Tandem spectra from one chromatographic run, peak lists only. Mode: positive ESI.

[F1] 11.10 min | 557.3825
#mz Height
557.381 100
555.365 10
429.353 9
197.084 8
95.086 6
539.450 5
555.420 5
191.108 5
81.069 5
157.123 5
305.251 5
541.393 5
307.190 4
359.289 4

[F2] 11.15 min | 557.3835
#mz Height
557.382 100
555.368 16
159.115 4
219.102 4
554.418 4
539.445 4
541.410 4
303.231 4
213.165 3
235.133 3
555.436 3
149.096 3
235.212 3
191.108 3

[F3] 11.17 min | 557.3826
#mz Height
557.383 100
555.371 9
554.394 7
541.462 5
219.103 4
542.464 4
149.074 4
555.424 4
279.233 3
389.341 3
277.218 3
119.082 3
430.370 3
81.070 3

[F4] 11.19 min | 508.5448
#mz Height
508.548 100
506.429 7
256.267 7
506.385 6
506.330 4
505.373 4
173.132 4
475.377 4
137.131 4
377.272 4
327.238 3
162.143 3
279.257 3
427.039 3

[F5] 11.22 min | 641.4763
#mz Height
641.473 100
639.529 50
639.459 31
639.944 6
623.458 5
638.436 4
638.521 4
638.474 3
625.484 3
95.086 3
279.239 3
631.937 3
629.454 2
219.136 2

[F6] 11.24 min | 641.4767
#mz Height
641.474 100
639.534 74
639.467 42
638.514 6
638.457 6
319.225 5
330.250 4
307.258 4
183.126 4
585.494 4
623.469 4
627.486 4
625.475 4
133.069 3

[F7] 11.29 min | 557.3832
#mz Height
557.384 100
219.101 5
555.370 4
555.414 4
554.418 3
220.104 3
121.101 2
554.871 2
107.088 2
187.150 2
173.133 2
207.102 2
307.184 2
95.084 2

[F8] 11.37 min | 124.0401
#mz Height
124.039 100
80.051 2

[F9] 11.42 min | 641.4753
#mz Height
641.472 100
639.527 40
639.460 30
638.444 8
638.497 4
330.258 4
639.398 4
361.230 4
638.575 3
639.706 3
288.194 3
623.523 3
626.489 3
148.118 3

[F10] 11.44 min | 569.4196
#mz Height
569.418 100
567.404 52
531.431 10
282.277 9
300.290 9
567.352 9
566.389 8
318.211 8
251.205 6
264.270 6
555.462 6
279.237 6
552.388 6
189.164 6

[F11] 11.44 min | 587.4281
#mz Height
587.427 100
585.414 63
585.482 9
584.468 5
584.397 5
301.160 3
318.227 3
455.360 3
135.066 3

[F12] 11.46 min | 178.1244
#mz Height
178.126 100
119.050 16
101.091 8

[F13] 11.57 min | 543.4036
#mz Height
543.399 100
541.382 95
540.374 15
540.544 11
175.075 8
234.087 8
137.136 8
197.081 8
235.093 8
133.106 7
541.501 7
540.322 7
109.102 6
433.321 6

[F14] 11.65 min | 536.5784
#mz Height
536.578 100
495.301 43
496.301 11
284.296 8
177.058 6
249.071 5
473.318 4
533.462 4
361.200 4
81.071 3
417.255 3
495.236 2
534.384 2
359.295 2

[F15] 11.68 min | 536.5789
#mz Height
536.578 100
495.300 33
284.297 13
496.308 10
473.317 7
521.421 4
361.191 4
223.174 4
474.328 3
417.258 3
533.449 3
534.416 2
177.062 2
362.201 2

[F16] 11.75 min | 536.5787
#mz Height
536.578 100
284.300 13
495.301 11
496.307 6
473.323 3
533.385 3
533.465 2
497.302 2
95.087 2
501.401 2
204.087 2
285.300 2
519.405 2
285.281 2

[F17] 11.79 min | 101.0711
#mz Height
101.071 100
100.074 30

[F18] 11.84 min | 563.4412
#mz Height
101.071 100
561.489 23
561.414 15
463.384 12
560.405 7
560.473 7
543.470 6
464.389 5

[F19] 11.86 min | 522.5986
#mz Height
522.597 100
463.379 17
485.360 15
464.385 5
445.361 2
486.361 2
520.404 2
161.131 2
519.366 2
373.313 2
249.187 1
139.077 1
125.048 1
229.201 1

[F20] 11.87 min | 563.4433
#mz Height
101.071 100
561.482 15
561.410 13
463.378 5
102.127 4

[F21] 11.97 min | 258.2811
#mz Height
258.282 100
218.129 11
90.975 10
229.220 10
243.091 10
149.101 7
239.166 6

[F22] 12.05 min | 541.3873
#mz Height
541.387 100
538.587 20
539.413 7
539.365 5
219.101 5
538.381 4
191.103 4
262.155 4
538.305 3
292.195 3
290.186 3
439.250 3
233.116 3
521.416 3

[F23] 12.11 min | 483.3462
#mz Height
483.345 100
468.323 9
480.547 7
437.335 5
481.558 3
184.076 3
418.374 2
481.142 2
209.030 2
220.923 2
85.104 2
469.324 2
130.057 2
465.406 2

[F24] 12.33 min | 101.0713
#mz Height
101.070 100
100.074 16
100.048 9
100.509 7

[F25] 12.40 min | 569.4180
#mz Height
569.419 100
567.403 8
318.221 7
290.186 6
548.537 5
567.483 5
191.105 5
217.098 4
282.279 4
300.293 4
567.441 4
264.275 4
566.585 4
248.136 3

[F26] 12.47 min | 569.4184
#mz Height
569.420 100
191.107 7
290.191 4
567.405 4
300.290 2
279.229 1
549.452 1
220.107 1
291.194 1
192.103 1
167.148 1
189.126 1
551.476 1
138.068 1

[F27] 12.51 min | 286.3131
#mz Height
286.310 100
85.100 16
279.909 9
192.127 7
271.098 6
192.880 5
230.864 5
233.892 4
170.091 4
189.013 4
238.883 3

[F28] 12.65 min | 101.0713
#mz Height
101.072 100
98.008 11

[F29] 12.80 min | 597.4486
#mz Height
597.451 100
595.435 21
595.513 5
290.183 5
594.467 5
219.140 4
594.519 4
133.105 4
318.223 4
317.215 3
345.291 3
513.309 3
205.156 3
328.323 3

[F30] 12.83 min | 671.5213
#mz Height
671.525 100
669.508 63
668.495 9
364.262 6
263.165 5
347.261 4
669.427 4
207.135 3
653.515 3
195.212 3
286.203 3
668.601 3

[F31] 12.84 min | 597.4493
#mz Height
597.449 100
595.432 12
329.325 4
346.252 4
166.098 4
318.224 4
595.359 3
594.522 3
276.173 3
328.328 3
285.267 3
594.501 3
133.103 3
595.504 3

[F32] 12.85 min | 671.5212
#mz Height
671.520 100
669.505 47
668.503 11
263.163 4
264.167 3
545.489 2
362.241 2

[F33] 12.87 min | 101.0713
#mz Height
101.072 100
100.072 19
100.039 8
100.853 4

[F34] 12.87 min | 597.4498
#mz Height
597.445 100
595.435 12
290.185 8
191.101 7
594.514 5
513.302 4
275.162 4
594.453 4
583.462 3
594.558 3
101.074 3
275.248 3
379.318 3
595.509 3

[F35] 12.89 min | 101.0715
#mz Height
101.071 100
91.505 7

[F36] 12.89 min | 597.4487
#mz Height
597.448 100
191.108 8
595.439 8
189.131 7
290.189 7
594.524 7
310.317 5
119.086 4
283.285 4
149.135 3
594.467 3
205.154 3
291.204 3
318.221 3

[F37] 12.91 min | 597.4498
#mz Height
597.449 100
595.431 7
191.105 5
290.180 4
137.122 4
594.506 4
595.611 4
308.287 3
220.149 3
513.296 3
198.153 3
219.141 3
328.329 3
263.243 3

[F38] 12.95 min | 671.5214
#mz Height
671.522 100
669.507 45
668.496 6
263.168 5
207.137 4
668.590 4
347.256 3
307.185 2
275.176 2
305.177 2
157.103 2
364.254 2
375.311 2

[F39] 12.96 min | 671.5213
#mz Height
671.522 100
669.508 37
669.419 9
668.474 3
668.518 3
347.257 3
345.244 3
163.158 2
264.168 2
263.160 2
277.197 2
346.264 2
264.276 2
289.182 2

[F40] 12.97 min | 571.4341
#mz Height
571.435 100
569.425 19
262.150 8
569.571 8
282.279 7
554.515 7
181.093 7
568.484 7
529.498 6
204.034 5
290.186 5
398.287 5
207.208 5
397.485 5

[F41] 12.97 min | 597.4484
#mz Height
597.453 100
290.185 8
595.458 7
595.387 6
328.320 6
310.313 4
318.225 4
311.316 4
153.102 4
329.328 3
189.126 3
161.132 3
219.138 3
578.603 3

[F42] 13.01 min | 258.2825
#mz Height
258.283 100
240.272 16
256.311 12
256.262 10
203.084 9
242.166 8
127.100 8
189.110 8
186.129 7
205.068 5

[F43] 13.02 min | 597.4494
#mz Height
597.453 100
253.270 4
328.322 4
553.425 4
81.071 4
258.098 3
289.196 3
330.257 3
272.703 3
192.078 3
221.122 3
359.290 3
595.455 3
104.108 3

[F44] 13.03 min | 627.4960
#mz Height
627.495 100
625.480 62
611.506 5
115.086 4
625.317 4
346.251 4
97.105 3
401.343 3
324.211 3
357.290 3
383.327 3
264.272 3
607.521 3
299.070 3

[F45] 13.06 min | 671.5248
#mz Height
671.522 100
669.504 60
668.507 14
364.263 7
303.154 7
669.406 6
263.173 6
220.149 6
668.556 6
304.162 5
668.410 5
493.687 4
668.330 4
122.034 3

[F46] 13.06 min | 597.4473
#mz Height
597.450 100
595.483 9
310.317 7
594.514 6
595.429 6
328.324 5
300.294 5
503.482 5
191.105 5
290.184 5
595.539 5
329.289 4
81.069 4
291.185 4

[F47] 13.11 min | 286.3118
#mz Height
286.313 100
261.892 11
102.127 10
229.160 9
166.104 8
281.900 8
201.099 7
284.331 6
227.134 5

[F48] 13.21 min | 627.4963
#mz Height
627.495 100
625.480 26
625.548 8
624.463 7
347.259 4
318.217 3
333.280 3
307.262 2
259.138 2
609.471 2
107.085 2
251.240 2
583.483 2
625.396 2

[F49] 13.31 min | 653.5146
#mz Height
653.514 100
651.500 46
632.631 9
650.475 9
346.245 8
251.237 7
308.263 6
637.526 5
264.285 4
275.165 4
129.091 4
527.500 4
345.227 4
363.297 4

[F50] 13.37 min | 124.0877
#mz Height
124.088 100
83.061 3

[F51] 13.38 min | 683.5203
#mz Height
683.520 100
680.493 24
681.499 15
376.260 8
264.268 5
621.445 5
114.074 4
377.254 3
201.124 3
575.443 3
680.593 3
136.122 3
256.240 3
353.333 3

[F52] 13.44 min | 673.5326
#mz Height
673.538 100
671.523 40
670.508 18
670.557 10
671.588 5
671.403 4
246.192 4
252.169 4
669.691 4
670.380 4
499.287 3
655.531 3
655.807 3
460.268 3

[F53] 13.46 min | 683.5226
#mz Height
683.519 100
681.531 10
681.495 10
680.492 7
264.262 5
447.394 5
376.255 4
680.534 4
347.253 4
307.267 4
497.026 3
191.185 3
250.248 3
354.328 3

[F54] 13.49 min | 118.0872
#mz Height
118.087 100
118.034 15
116.973 11
117.969 8
118.066 7

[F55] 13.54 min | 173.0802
#mz Height
173.081 100
138.475 21
157.998 9

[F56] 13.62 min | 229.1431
#mz Height
229.145 100
145.952 12
150.075 12
188.119 11
163.968 11
154.060 10
189.120 10
125.076 9

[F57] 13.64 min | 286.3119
#mz Height
286.314 100
100.895 12
262.896 8
261.888 5

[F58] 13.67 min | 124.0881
#mz Height
124.088 100
85.065 2

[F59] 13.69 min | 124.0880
#mz Height
124.089 100
83.061 2

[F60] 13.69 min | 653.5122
#mz Height
653.514 100
651.495 24
344.236 12
348.263 5
346.249 4
347.255 4
330.255 4
307.270 3
345.232 3
287.169 2
301.178 2
179.109 2
149.106 2
413.216 2

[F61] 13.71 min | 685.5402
#mz Height
685.538 100
683.526 17
263.162 9
101.073 7
682.491 6
683.443 5
683.614 4
682.546 3
682.582 3
400.685 3
683.722 3
586.442 3
282.282 3
610.635 3

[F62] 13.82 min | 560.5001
#mz Height
560.500 100
557.474 5
215.185 3
420.391 3
558.430 3
316.240 3
367.884 3
445.369 3
301.264 3
311.239 3
558.577 2
147.080 2
263.274 2
317.285 2

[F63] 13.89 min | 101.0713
#mz Height
101.073 100
100.076 7

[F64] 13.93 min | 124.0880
#mz Height
124.088 100
124.041 15
123.094 8
123.967 2

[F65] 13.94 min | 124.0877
#mz Height
124.088 100
124.040 19
123.093 13

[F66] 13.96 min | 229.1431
#mz Height
229.140 100
186.984 6
189.117 5
119.973 5
188.987 5
190.103 5
182.193 4

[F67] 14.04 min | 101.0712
#mz Height
101.072 100
100.811 12
100.074 9

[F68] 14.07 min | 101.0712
#mz Height
101.072 100
100.110 7

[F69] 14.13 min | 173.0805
#mz Height
173.081 100
172.174 12
172.063 7
172.140 5

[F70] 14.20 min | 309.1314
#mz Height
309.133 100
109.062 14
95.082 11
252.158 11
285.206 10
181.083 9
265.245 9
225.125 7
191.145 7
267.064 7
131.088 5
240.969 4

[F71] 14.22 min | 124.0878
#mz Height
124.088 100
124.039 14
123.092 12
123.055 2
123.963 2
124.163 1

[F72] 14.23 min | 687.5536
#mz Height
687.548 100
685.537 53
667.448 13
667.781 11
684.504 10
684.560 10
588.435 8
685.453 7
121.104 6
81.035 5
101.068 5
335.285 4
668.130 4
652.550 4

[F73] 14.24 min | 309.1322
#mz Height
309.132 100
115.063 11
191.977 8
195.105 5

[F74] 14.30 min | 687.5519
#mz Height
687.552 100
685.536 15
684.551 9
685.441 6
679.445 4
684.496 4
244.169 3
214.149 3
86.097 3
101.095 3
273.199 3
637.472 3
669.110 3
233.150 3

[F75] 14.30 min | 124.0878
#mz Height
124.088 100
83.062 4

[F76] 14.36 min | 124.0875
#mz Height
124.087 100
124.042 17
123.092 12

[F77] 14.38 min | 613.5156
#mz Height
613.513 100
611.500 17
473.398 9
610.490 4
147.116 4
156.199 4
91.057 3
510.354 3
610.178 3
263.169 3
289.253 3
347.307 3
187.151 3
321.225 3

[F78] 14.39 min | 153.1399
#mz Height
153.139 100
152.120 15
153.104 4
153.084 3

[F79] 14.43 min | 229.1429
#mz Height
229.144 100
183.979 17
149.079 13
190.098 10
186.950 10
148.086 10
149.105 10
189.113 9
211.121 9
145.952 8
173.957 7
150.067 6
187.981 6

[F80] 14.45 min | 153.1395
#mz Height
153.140 100
138.117 7

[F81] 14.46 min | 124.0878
#mz Height
124.088 100
105.881 2

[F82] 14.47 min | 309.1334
#mz Height
309.132 100
293.210 12
109.102 11
214.002 10
240.057 10
123.032 10
256.312 6

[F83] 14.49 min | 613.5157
#mz Height
613.515 100
263.163 10
611.497 10
473.398 3
264.170 2
513.418 2
595.499 2
361.068 2
553.042 2
171.122 1
320.292 1
610.509 1
261.963 1
282.277 1

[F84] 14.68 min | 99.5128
#mz Height
97.010 100
88.004 56
98.006 35
89.001 8
74.936 6

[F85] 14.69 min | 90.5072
#mz Height
88.004 100
89.004 35
87.002 11
84.943 8

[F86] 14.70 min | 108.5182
#mz Height
87.004 100
96.010 86
98.013 33
105.015 17
86.008 10
88.023 10
100.013 9
77.998 7
97.012 7
90.949 5
107.010 4

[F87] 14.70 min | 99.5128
#mz Height
97.010 100
88.006 64
98.008 38
87.004 19
89.002 18
96.008 14
90.005 7
91.004 5
74.937 5
78.999 5
79.995 4
93.000 4

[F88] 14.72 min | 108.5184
#mz Height
87.005 100
96.010 67
98.013 44
105.014 17
82.997 11
106.025 8
94.009 7
93.021 7
87.083 6
95.018 6
97.005 5
77.999 5

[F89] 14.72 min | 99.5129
#mz Height
97.010 100
88.004 34
87.005 32
89.003 26
98.009 24
96.010 16
88.024 13
87.110 10
92.948 8
88.986 8
89.951 5

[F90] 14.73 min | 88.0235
#mz Height
86.006 100
77.996 22
79.017 19

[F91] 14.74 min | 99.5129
#mz Height
97.010 100
96.011 31
98.010 22
88.005 21
87.005 16
78.998 11
80.002 7
91.004 6
89.958 5
84.001 4
88.023 4

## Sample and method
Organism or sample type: Mus musculus
Acquired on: maXis
Preparation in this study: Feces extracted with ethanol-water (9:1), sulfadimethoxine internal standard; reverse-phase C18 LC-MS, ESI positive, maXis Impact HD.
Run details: extract: ethanol-water (9:1); material: feces; health: NASH, HCC, CD8KO; time: 11 months; treatment: high-fat diet; strain: C57Bl/6; genotype: Cd8a knockout; method: reverse phase C18, ESI positive, maXis Impact HD; antibiotics: none
Data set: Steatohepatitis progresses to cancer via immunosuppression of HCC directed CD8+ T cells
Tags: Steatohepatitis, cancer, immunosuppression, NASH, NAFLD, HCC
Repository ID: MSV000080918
